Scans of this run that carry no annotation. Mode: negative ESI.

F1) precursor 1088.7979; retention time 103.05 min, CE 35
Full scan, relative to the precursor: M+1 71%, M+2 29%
712.6966 : 3%
714.5907 : 9%
739.4940 : 4%
758.6027 : 10%
759.4535 : 15%
760.7523 : 9%
790.6740 : 5%
889.6168 : 9%
1043.7238 : 35%
1044.8325 : 100%
1054.1270 : 5%

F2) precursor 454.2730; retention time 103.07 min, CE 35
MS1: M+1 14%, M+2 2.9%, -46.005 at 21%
408.4447 : 100%
436.3842 : 4%

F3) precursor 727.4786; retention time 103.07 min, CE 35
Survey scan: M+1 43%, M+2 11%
285.3342 : 7%
295.0617 : 5%
313.2991 : 12%
371.3606 : 4%
413.2957 : 10%
415.3536 : 6%
430.7464 : 8%
431.4873 : 18%
459.4415 : 9%
485.2521 : 9%
563.6145 : 7%
580.8024 : 17%
581.6551 : 100%
641.8375 : 4%
662.9679 : 6%
668.1624 : 8%
681.2226 : 5%
683.3785 : 12%
689.4216 : 5%
709.3228 : 32%
710.0207 : 5%
711.8929 : 4%

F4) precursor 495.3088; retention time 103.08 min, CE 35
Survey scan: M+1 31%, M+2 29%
182.1035 : 33%
183.1176 : 6%
184.1190 : 7%
185.0373 : 11%
201.0697 : 8%
214.1420 : 6%
240.9626 : 11%
381.2707 : 8%
408.8518 : 7%
431.1439 : 96%
437.4135 : 11%
448.2943 : 11%
449.9505 : 10%
451.4426 : 56%
459.3823 : 15%
463.5054 : 8%
467.1985 : 5%
476.4349 : 98%
477.4002 : 100%
479.3062 : 47%
480.2999 : 46%
495.3094 : 25%

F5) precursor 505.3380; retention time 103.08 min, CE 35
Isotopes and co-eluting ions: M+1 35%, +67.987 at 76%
277.2753 : 4%
459.5101 : 100%
461.4945 : 57%
477.3578 : 5%
487.4323 : 13%
488.3424 : 3%
489.4058 : 6%

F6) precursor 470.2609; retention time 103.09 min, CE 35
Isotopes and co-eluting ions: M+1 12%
389.4699 : 30%
426.4818 : 4%
433.4319 : 6%
451.5163 : 100%
452.5149 : 26%

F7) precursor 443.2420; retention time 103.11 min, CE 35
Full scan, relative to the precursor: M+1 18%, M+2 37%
164.9939 : 13%
292.6956 : 13%
313.0251 : 17%
315.2400 : 11%
328.2231 : 14%
333.2398 : 16%
336.9257 : 27%
339.3202 : 13%
344.3931 : 16%
347.1049 : 14%
365.3192 : 12%
398.3368 : 65%
399.3777 : 95%
401.3581 : 16%
407.0459 : 100%
413.4299 : 17%
424.0846 : 13%
425.4752 : 84%
429.1977 : 13%
435.3186 : 22%
436.3937 : 18%
437.3252 : 47%

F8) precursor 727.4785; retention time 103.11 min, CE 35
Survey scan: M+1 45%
285.3078 : 8%
313.1591 : 6%
341.2272 : 3%
413.4012 : 8%
431.2283 : 11%
459.2436 : 4%
580.7193 : 7%
581.6201 : 100%
662.8994 : 4%
683.6135 : 12%
708.7583 : 3%
709.5834 : 17%
711.4560 : 5%

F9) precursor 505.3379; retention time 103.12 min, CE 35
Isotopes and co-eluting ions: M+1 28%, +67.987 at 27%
425.3753 : 4%
431.4292 : 8%
441.3656 : 5%
449.3119 : 4%
450.5319 : 3%
459.4535 : 100%
461.0215 : 17%
461.6503 : 35%
487.4207 : 6%
488.4305 : 5%

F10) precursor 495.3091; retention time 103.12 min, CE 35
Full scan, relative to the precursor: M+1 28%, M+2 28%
182.0175 : 39%
183.0116 : 5%
185.1032 : 4%
240.9846 : 11%
256.1254 : 4%
409.4030 : 8%
429.1600 : 5%
431.0356 : 47%
431.6742 : 5%
437.5104 : 7%
449.1797 : 13%
450.6973 : 10%
451.5108 : 19%
453.4419 : 5%
459.3899 : 5%
467.2542 : 5%
475.7411 : 7%
476.4312 : 67%
477.4257 : 100%
478.4238 : 13%
479.3107 : 56%
480.3262 : 30%

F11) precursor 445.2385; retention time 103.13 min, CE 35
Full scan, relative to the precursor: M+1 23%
249.1709 : 9%
255.2159 : 10%
260.1599 : 14%
301.1934 : 9%
330.0155 : 11%
346.0022 : 18%
347.1291 : 9%
357.3477 : 17%
373.3507 : 18%
381.0148 : 100%
385.7972 : 9%
387.3578 : 15%
388.4778 : 12%
391.4684 : 29%
400.8634 : 49%
416.7100 : 58%
426.4090 : 14%
427.4391 : 62%
429.3699 : 11%
437.1703 : 12%
439.3403 : 67%
441.4445 : 17%

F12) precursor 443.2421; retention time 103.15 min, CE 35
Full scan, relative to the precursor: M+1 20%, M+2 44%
212.0400 : 10%
293.1337 : 16%
313.9780 : 10%
323.2555 : 19%
330.1397 : 15%
353.3593 : 14%
359.3471 : 21%
369.0224 : 9%
371.3915 : 21%
381.1993 : 10%
383.2563 : 13%
389.3699 : 27%
399.3957 : 42%
407.4324 : 100%
415.4015 : 13%
423.2945 : 8%
425.2152 : 58%
427.6573 : 10%
435.4019 : 12%
436.2235 : 10%
437.3457 : 29%
438.4570 : 10%

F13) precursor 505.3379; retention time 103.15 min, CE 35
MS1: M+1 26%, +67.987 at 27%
229.2325 : 3%
445.3623 : 4%
459.4782 : 90%
460.3307 : 12%
461.3862 : 100%
462.3614 : 13%
477.3577 : 4%
486.4640 : 10%
487.4392 : 6%
488.9995 : 5%

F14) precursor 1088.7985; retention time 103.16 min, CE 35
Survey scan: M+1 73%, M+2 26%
628.0427 : 3%
712.5520 : 17%
713.5145 : 9%
758.5015 : 40%
759.6272 : 24%
776.1250 : 6%
866.0417 : 4%
880.8657 : 5%
1042.6912 : 71%
1043.6631 : 100%
1046.2120 : 4%
1053.3972 : 8%
1060.9014 : 4%
1068.7720 : 3%
1070.9023 : 5%

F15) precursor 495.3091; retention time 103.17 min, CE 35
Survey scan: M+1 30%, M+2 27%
182.0277 : 11%
240.8710 : 13%
241.9976 : 9%
243.9724 : 4%
430.9703 : 15%
433.4967 : 6%
449.4383 : 3%
451.3745 : 4%
457.2655 : 5%
458.4096 : 5%
459.4325 : 7%
476.4682 : 8%
477.3367 : 31%
478.5294 : 25%
479.2926 : 100%
480.3693 : 52%
493.2562 : 9%

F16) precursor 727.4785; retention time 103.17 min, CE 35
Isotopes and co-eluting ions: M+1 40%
285.2018 : 9%
413.3074 : 7%
414.2863 : 4%
431.3398 : 19%
432.2006 : 3%
581.6260 : 100%
582.5672 : 30%
641.6339 : 4%
642.6133 : 4%
682.5584 : 38%
683.5772 : 5%
684.5868 : 3%
709.4428 : 21%
710.6169 : 5%
713.8660 : 3%

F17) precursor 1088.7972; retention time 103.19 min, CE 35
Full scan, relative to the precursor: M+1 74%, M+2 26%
712.4000 : 7%
713.7926 : 6%
758.5404 : 23%
759.5753 : 14%
1015.5581 : 4%
1042.5925 : 34%
1043.7427 : 100%
1071.6650 : 7%

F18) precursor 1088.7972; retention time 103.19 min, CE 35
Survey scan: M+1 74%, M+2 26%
713.5940 : 11%
714.5202 : 4%
758.4084 : 20%
759.4803 : 34%
760.6119 : 5%
808.5461 : 3%
1043.6118 : 100%
1044.7776 : 56%
1054.6287 : 4%
1072.6434 : 6%

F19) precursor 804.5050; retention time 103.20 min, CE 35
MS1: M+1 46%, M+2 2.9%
758.8034 : 10%
759.5350 : 100%
760.4758 : 70%
777.4455 : 3%

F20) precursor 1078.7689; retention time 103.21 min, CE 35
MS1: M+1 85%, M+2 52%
747.8589 : 4%
748.6790 : 37%
749.6014 : 51%
750.5494 : 100%

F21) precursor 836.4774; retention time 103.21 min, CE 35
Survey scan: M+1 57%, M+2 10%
789.6419 : 13%
790.5818 : 100%
818.6534 : 3%

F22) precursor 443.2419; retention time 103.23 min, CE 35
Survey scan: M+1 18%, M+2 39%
150.9270 : 4%
325.3535 : 4%
335.2760 : 5%
337.1349 : 4%
359.2759 : 4%
370.7137 : 10%
371.4576 : 35%
387.3498 : 28%
389.3468 : 14%
397.1380 : 9%
399.3587 : 100%
400.0057 : 4%
400.7664 : 5%
402.2645 : 9%
405.4427 : 10%
407.3028 : 57%
412.0836 : 5%
424.2315 : 5%
425.3257 : 42%
429.3322 : 7%
437.2588 : 9%
439.3242 : 5%

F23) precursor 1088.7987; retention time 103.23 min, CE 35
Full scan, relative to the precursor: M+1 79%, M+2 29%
704.1979 : 3%
712.9479 : 6%
713.9271 : 6%
758.3077 : 22%
759.4070 : 16%
776.2279 : 3%
791.7981 : 6%
826.8838 : 3%
831.3276 : 3%
999.8740 : 4%
1028.8490 : 3%
1042.8690 : 53%
1043.7365 : 100%
1061.0027 : 5%
1071.2621 : 3%
1071.9197 : 5%

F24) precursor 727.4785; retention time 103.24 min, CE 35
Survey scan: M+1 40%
267.2577 : 5%
285.1693 : 8%
313.2073 : 7%
413.4284 : 13%
431.4335 : 18%
432.4120 : 6%
581.5611 : 100%
582.6040 : 32%
641.6075 : 8%
682.4180 : 6%
683.6837 : 6%
684.6648 : 5%
709.5002 : 24%
710.5189 : 7%

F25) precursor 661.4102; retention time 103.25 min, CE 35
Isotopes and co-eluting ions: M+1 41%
302.9418 : 25%
344.3497 : 11%
393.3442 : 13%
509.4042 : 14%
539.3526 : 54%
557.5145 : 74%
561.7127 : 12%
577.8192 : 14%
579.0601 : 18%
585.3173 : 30%
597.3434 : 89%
601.5861 : 44%
602.5117 : 23%
605.2535 : 13%
613.8092 : 19%
615.4365 : 100%
617.8097 : 26%
626.1147 : 11%
626.7173 : 15%
629.4306 : 26%
643.5029 : 48%
645.4547 : 16%

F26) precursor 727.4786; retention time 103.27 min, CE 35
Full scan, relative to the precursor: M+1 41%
267.3173 : 5%
285.1282 : 7%
313.3694 : 6%
413.2906 : 8%
431.3805 : 13%
432.5280 : 3%
459.3747 : 4%
581.5441 : 100%
582.5911 : 41%
641.6477 : 4%
683.5064 : 3%
709.4598 : 18%
710.6670 : 8%
711.5786 : 4%

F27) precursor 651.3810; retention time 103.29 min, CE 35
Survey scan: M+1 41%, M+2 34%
387.4490 : 3%
389.3802 : 3%
396.4072 : 4%
413.2733 : 6%
471.3163 : 3%
551.4313 : 4%
575.1661 : 5%
576.9172 : 5%
583.1841 : 8%
585.1529 : 3%
591.8218 : 8%
595.5621 : 12%
597.4030 : 100%
607.5768 : 5%
614.8358 : 4%
615.5645 : 10%
617.8588 : 3%
620.3246 : 3%
632.7505 : 5%
633.7804 : 24%
634.7204 : 9%

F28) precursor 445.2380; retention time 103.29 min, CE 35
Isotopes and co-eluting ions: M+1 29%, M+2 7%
192.7790 : 5%
262.9023 : 5%
301.1445 : 5%
304.6877 : 5%
309.2915 : 4%
343.1866 : 5%
353.1156 : 11%
371.2112 : 20%
381.1206 : 100%
388.3977 : 4%
400.3510 : 41%
401.3411 : 55%
403.4454 : 7%
407.1914 : 17%
408.1834 : 25%
409.1230 : 24%
413.3633 : 7%
426.5147 : 11%
427.3629 : 21%
431.5013 : 11%
438.7163 : 11%
439.4076 : 13%

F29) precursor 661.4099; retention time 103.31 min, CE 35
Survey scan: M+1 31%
305.1504 : 9%
353.6679 : 13%
406.8563 : 8%
433.4765 : 37%
557.5219 : 38%
561.2123 : 18%
579.6121 : 30%
587.3703 : 10%
589.4111 : 11%
593.4453 : 32%
597.4254 : 100%
602.3808 : 15%
615.3574 : 71%
617.6005 : 60%
625.2325 : 9%
626.4654 : 16%
629.2498 : 31%
633.3127 : 18%
642.4185 : 32%
643.5279 : 39%
644.3477 : 9%
646.4455 : 26%

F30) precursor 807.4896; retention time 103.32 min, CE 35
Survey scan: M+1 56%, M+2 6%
249.2260 : 22%
275.3162 : 15%
293.2422 : 41%
485.1497 : 5%
510.9650 : 8%
529.3425 : 8%
759.7593 : 12%
760.5085 : 100%
761.4440 : 40%
788.9179 : 6%
789.8256 : 5%

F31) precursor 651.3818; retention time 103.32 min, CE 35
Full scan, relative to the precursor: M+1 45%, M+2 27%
210.9999 : 3%
321.3046 : 5%
387.2404 : 13%
397.1431 : 4%
407.3975 : 6%
413.2632 : 13%
423.8588 : 4%
502.5520 : 4%
521.5994 : 5%
568.8508 : 3%
589.4747 : 7%
591.6081 : 7%
595.4440 : 6%
597.4338 : 100%
607.2394 : 14%
613.6049 : 6%
615.3257 : 17%
619.2408 : 11%
632.4792 : 5%
633.4868 : 20%
634.6252 : 7%
635.7357 : 5%

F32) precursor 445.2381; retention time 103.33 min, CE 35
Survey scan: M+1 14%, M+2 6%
192.0256 : 8%
286.3587 : 7%
289.2398 : 19%
340.0596 : 7%
368.9579 : 8%
372.3495 : 11%
373.4402 : 17%
381.1025 : 89%
383.1881 : 12%
385.4354 : 16%
386.6823 : 9%
389.3761 : 14%
399.4100 : 22%
400.2647 : 15%
401.3746 : 100%
407.4362 : 33%
408.4704 : 20%
409.3946 : 18%
426.6686 : 18%
433.3774 : 8%
437.4214 : 15%
439.3671 : 9%

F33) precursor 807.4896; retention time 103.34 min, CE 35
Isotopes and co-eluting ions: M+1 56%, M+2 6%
250.2791 : 8%
251.2662 : 15%
255.3226 : 7%
275.2990 : 13%
277.3245 : 9%
293.2660 : 51%
294.3376 : 78%
295.3675 : 12%
327.3452 : 7%
487.1877 : 12%
512.2569 : 17%
527.0853 : 8%
531.2780 : 10%
650.2586 : 8%
659.3596 : 7%
704.8344 : 10%
749.2835 : 9%
762.3230 : 40%
763.2929 : 100%
764.0974 : 11%
790.7123 : 17%
791.6442 : 18%

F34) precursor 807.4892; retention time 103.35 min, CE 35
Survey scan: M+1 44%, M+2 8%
249.2092 : 8%
275.2878 : 6%
293.3265 : 20%
529.3725 : 4%
760.4440 : 100%
761.4300 : 30%
778.1975 : 4%

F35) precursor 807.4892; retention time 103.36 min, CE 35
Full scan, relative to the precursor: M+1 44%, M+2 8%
249.2926 : 29%
253.2096 : 6%
275.2867 : 17%
276.3203 : 4%
293.2325 : 61%
294.2047 : 10%
484.9806 : 10%
511.1148 : 12%
512.1450 : 3%
529.2010 : 15%
555.3955 : 4%
759.5433 : 5%
760.5703 : 15%
761.4388 : 100%
762.5356 : 27%
779.4089 : 4%
789.6505 : 11%
790.6212 : 4%

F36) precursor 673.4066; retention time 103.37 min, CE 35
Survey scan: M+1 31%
247.0343 : 8%
257.0269 : 14%
269.1666 : 5%
270.1790 : 6%
285.1873 : 14%
287.2549 : 3%
289.2663 : 7%
301.0121 : 12%
307.1823 : 25%
311.2318 : 10%
329.1690 : 4%
343.1436 : 6%
361.1223 : 14%
431.2451 : 3%
581.5721 : 3%
597.5256 : 18%
613.6340 : 100%
623.3550 : 34%
627.3622 : 5%
629.5831 : 3%
641.4485 : 8%
655.4996 : 54%

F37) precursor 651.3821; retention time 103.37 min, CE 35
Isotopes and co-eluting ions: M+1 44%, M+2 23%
397.9092 : 12%
475.8042 : 4%
492.4623 : 5%
533.7728 : 4%
548.3943 : 7%
567.2752 : 11%
587.6710 : 5%
589.3941 : 20%
590.4741 : 7%
591.8663 : 16%
592.8202 : 5%
593.5063 : 9%
595.4200 : 11%
597.4675 : 100%
604.9311 : 7%
606.2991 : 6%
607.3245 : 27%
613.1747 : 4%
614.9431 : 10%
632.7155 : 20%
633.7459 : 23%
635.5961 : 4%

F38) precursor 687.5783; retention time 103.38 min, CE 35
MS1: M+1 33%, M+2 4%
281.3497 : 4%
297.0538 : 3%
625.5507 : 5%
626.5828 : 4%
627.3487 : 5%
629.6134 : 4%
641.7636 : 100%
643.4052 : 14%
669.2399 : 15%
670.2142 : 4%

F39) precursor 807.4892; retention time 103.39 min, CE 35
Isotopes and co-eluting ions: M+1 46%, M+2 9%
249.2811 : 27%
253.1505 : 6%
275.2860 : 14%
277.3402 : 7%
293.3434 : 50%
485.2211 : 5%
511.0770 : 5%
529.2795 : 6%
759.9398 : 17%
760.5522 : 100%
761.4314 : 53%
778.3297 : 5%
788.7781 : 5%
789.6920 : 4%

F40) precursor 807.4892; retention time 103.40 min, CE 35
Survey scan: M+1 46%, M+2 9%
235.1884 : 5%
247.3106 : 5%
249.2336 : 34%
253.0795 : 5%
275.2646 : 29%
276.2632 : 6%
293.2971 : 100%
485.0230 : 19%
511.0316 : 11%
513.3301 : 8%
529.1248 : 9%
530.4299 : 7%
761.3171 : 71%
762.4230 : 21%
789.8083 : 6%
790.5944 : 3%

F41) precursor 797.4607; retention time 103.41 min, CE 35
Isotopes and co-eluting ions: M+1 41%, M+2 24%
466.3230 : 3%
750.5700 : 100%
751.5073 : 60%
761.4935 : 3%
779.6039 : 5%

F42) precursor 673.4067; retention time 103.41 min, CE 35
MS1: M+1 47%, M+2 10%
243.1514 : 5%
247.1286 : 10%
257.1373 : 15%
269.0975 : 6%
270.0886 : 7%
285.1423 : 16%
286.2212 : 3%
289.2619 : 5%
301.2295 : 6%
307.0926 : 24%
311.1893 : 8%
319.1199 : 4%
329.3213 : 4%
343.2189 : 7%
361.1554 : 5%
597.5602 : 17%
611.4955 : 5%
613.5239 : 100%
623.4211 : 32%
631.3364 : 3%
641.5687 : 13%
655.4959 : 58%

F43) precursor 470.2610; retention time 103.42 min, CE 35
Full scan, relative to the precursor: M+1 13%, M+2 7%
389.4305 : 19%
395.7058 : 3%
407.4727 : 98%
408.4908 : 33%
426.3487 : 49%
433.1845 : 4%
451.4447 : 100%
452.4106 : 38%
453.3102 : 10%
455.1792 : 6%

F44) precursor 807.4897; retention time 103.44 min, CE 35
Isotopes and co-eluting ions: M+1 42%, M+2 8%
247.1880 : 4%
249.2566 : 39%
253.0559 : 8%
265.3177 : 5%
275.1906 : 23%
277.2921 : 22%
293.3347 : 77%
294.2277 : 5%
485.1437 : 7%
511.0558 : 14%
513.2077 : 13%
529.2999 : 9%
759.9456 : 5%
761.3198 : 100%
762.3214 : 16%
779.2842 : 3%

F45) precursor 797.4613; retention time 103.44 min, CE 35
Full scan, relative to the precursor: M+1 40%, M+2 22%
750.5623 : 100%
751.6143 : 63%
752.6424 : 3%

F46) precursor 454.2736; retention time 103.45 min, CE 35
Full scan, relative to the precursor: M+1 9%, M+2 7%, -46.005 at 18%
408.3666 : 100%
436.1940 : 4%

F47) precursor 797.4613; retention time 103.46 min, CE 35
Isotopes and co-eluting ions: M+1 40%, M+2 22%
247.2195 : 5%
272.2619 : 4%
423.9651 : 5%
451.5500 : 5%
462.2234 : 8%
466.1763 : 6%
467.3360 : 11%
479.8871 : 9%
519.5152 : 4%
532.4916 : 8%
584.4260 : 4%
611.7975 : 5%
674.1622 : 4%
737.0493 : 4%
749.2718 : 9%
751.5992 : 100%
752.5500 : 63%
753.7964 : 5%
754.6533 : 4%
762.2936 : 7%
765.5463 : 8%
779.7491 : 14%

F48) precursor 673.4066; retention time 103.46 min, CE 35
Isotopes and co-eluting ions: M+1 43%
243.0807 : 4%
247.2367 : 6%
257.1577 : 15%
270.0924 : 13%
285.1478 : 16%
287.1408 : 4%
289.2143 : 9%
301.0847 : 8%
307.1530 : 32%
311.1335 : 4%
343.1024 : 9%
361.1517 : 7%
431.2623 : 5%
597.4501 : 19%
613.5027 : 100%
614.4572 : 6%
623.5504 : 46%
627.5945 : 4%
628.9410 : 4%
641.5266 : 6%
655.4240 : 66%
656.2887 : 6%

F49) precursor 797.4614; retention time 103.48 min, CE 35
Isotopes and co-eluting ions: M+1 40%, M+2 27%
466.1799 : 4%
750.4993 : 100%
751.5458 : 58%
759.7247 : 3%
779.3145 : 3%

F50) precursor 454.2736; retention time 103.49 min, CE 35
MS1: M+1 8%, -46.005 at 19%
408.3482 : 100%
435.2287 : 4%
436.3134 : 4%

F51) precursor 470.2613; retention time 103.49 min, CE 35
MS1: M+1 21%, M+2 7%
387.6921 : 4%
389.4140 : 14%
390.6507 : 5%
407.4453 : 69%
408.4810 : 17%
425.7622 : 31%
426.4360 : 55%
451.4659 : 100%
452.3950 : 38%
453.4022 : 5%

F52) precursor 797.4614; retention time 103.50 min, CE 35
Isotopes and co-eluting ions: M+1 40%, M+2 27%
457.1507 : 3%
467.2558 : 4%
468.1441 : 6%
652.8867 : 4%
696.2421 : 6%
719.6586 : 3%
734.8632 : 4%
751.5338 : 54%
752.5612 : 100%
753.3999 : 6%
762.4926 : 8%

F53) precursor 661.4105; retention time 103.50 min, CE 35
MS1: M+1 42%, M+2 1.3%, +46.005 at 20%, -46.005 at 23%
354.4229 : 8%
433.6948 : 12%
557.6969 : 17%
558.5816 : 16%
561.1249 : 8%
569.1461 : 8%
572.4954 : 7%
574.4552 : 7%
580.2688 : 14%
588.9973 : 12%
597.4973 : 14%
598.5716 : 22%
616.2925 : 61%
617.3378 : 9%
618.3995 : 38%
626.3506 : 100%
633.7845 : 9%
643.0668 : 24%
644.1860 : 44%
646.1879 : 9%
647.2480 : 15%
659.1450 : 21%

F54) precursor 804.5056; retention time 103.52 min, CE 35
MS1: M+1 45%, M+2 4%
759.4423 : 100%
760.5412 : 92%
777.1902 : 4%
778.2150 : 5%

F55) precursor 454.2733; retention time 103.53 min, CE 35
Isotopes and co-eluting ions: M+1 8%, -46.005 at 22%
407.3180 : 22%
408.3575 : 100%
435.9989 : 5%

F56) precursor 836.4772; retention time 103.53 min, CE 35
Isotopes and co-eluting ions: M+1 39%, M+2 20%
789.7253 : 20%
790.5974 : 100%
818.6934 : 3%

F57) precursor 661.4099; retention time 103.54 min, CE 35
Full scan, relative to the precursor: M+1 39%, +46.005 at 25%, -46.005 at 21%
258.1498 : 5%
330.1039 : 5%
416.7399 : 6%
433.4620 : 10%
434.4544 : 17%
540.5164 : 16%
557.0611 : 7%
558.4886 : 8%
563.8376 : 13%
586.3274 : 8%
598.5472 : 33%
600.1511 : 12%
616.4418 : 27%
617.1012 : 6%
617.8920 : 26%
618.6763 : 21%
626.2717 : 100%
627.2297 : 7%
643.5466 : 5%
644.2574 : 41%
646.1469 : 5%
647.2197 : 41%

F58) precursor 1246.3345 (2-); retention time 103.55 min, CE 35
543.6340 : 17%
579.7820 : 10%
791.6169 : 44%
860.1543 : 13%
893.7844 : 12%
915.7319 : 70%
961.9338 : 18%
990.8823 : 15%
1058.7354 : 23%
1076.7280 : 9%
1083.7087 : 11%
1098.7913 : 100%
1123.0293 : 11%
1159.4453 : 32%
1184.4779 : 18%
1199.5398 : 8%
1213.6469 : 12%
1228.4813 : 9%

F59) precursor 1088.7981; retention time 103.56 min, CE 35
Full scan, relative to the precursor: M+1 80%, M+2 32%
713.9164 : 5%
758.4065 : 10%
759.4830 : 21%
760.2633 : 14%
760.8800 : 4%
1043.6628 : 61%
1044.6335 : 100%
1045.5308 : 5%
1072.7422 : 7%

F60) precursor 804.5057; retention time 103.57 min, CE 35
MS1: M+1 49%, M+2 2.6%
758.9197 : 19%
759.5522 : 100%
760.4610 : 84%
776.9473 : 4%
778.2505 : 4%
788.5858 : 3%

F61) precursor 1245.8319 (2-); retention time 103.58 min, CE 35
541.2583 : 53%
579.3419 : 21%
647.3882 : 20%
727.4150 : 28%
766.7839 : 42%
786.7028 : 25%
791.4520 : 23%
915.4204 : 39%
1125.8087 : 100%
1169.8480 : 16%
1209.7869 : 14%

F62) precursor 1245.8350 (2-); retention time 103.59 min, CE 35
587.2334 : 13%
632.6655 : 32%
915.8019 : 16%
916.8918 : 60%
978.4800 : 87%
979.7889 : 15%
998.6539 : 27%
1072.8573 : 38%
1085.9268 : 10%
1172.7507 : 51%
1182.0752 : 100%
1210.7654 : 29%
1214.4703 : 46%
1224.3574 : 12%
1227.7129 : 33%

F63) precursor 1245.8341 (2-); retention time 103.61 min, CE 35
629.4744 : 15%
915.7129 : 84%
959.7941 : 30%
1013.7753 : 73%
1075.8347 : 100%
1105.3070 : 27%
1187.4568 : 87%
1194.2332 : 39%
1248.5767 : 46%

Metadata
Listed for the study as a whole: Petroselinum crispum, blank sample
Acquired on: LTQ-FT (Thermo Fisher Scientific)
This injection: treatment: cultivation shelf grown, 34S labeled; tissue: shoot; cultivar: Paramount
Study: LC-MS analysis of parsley
Repository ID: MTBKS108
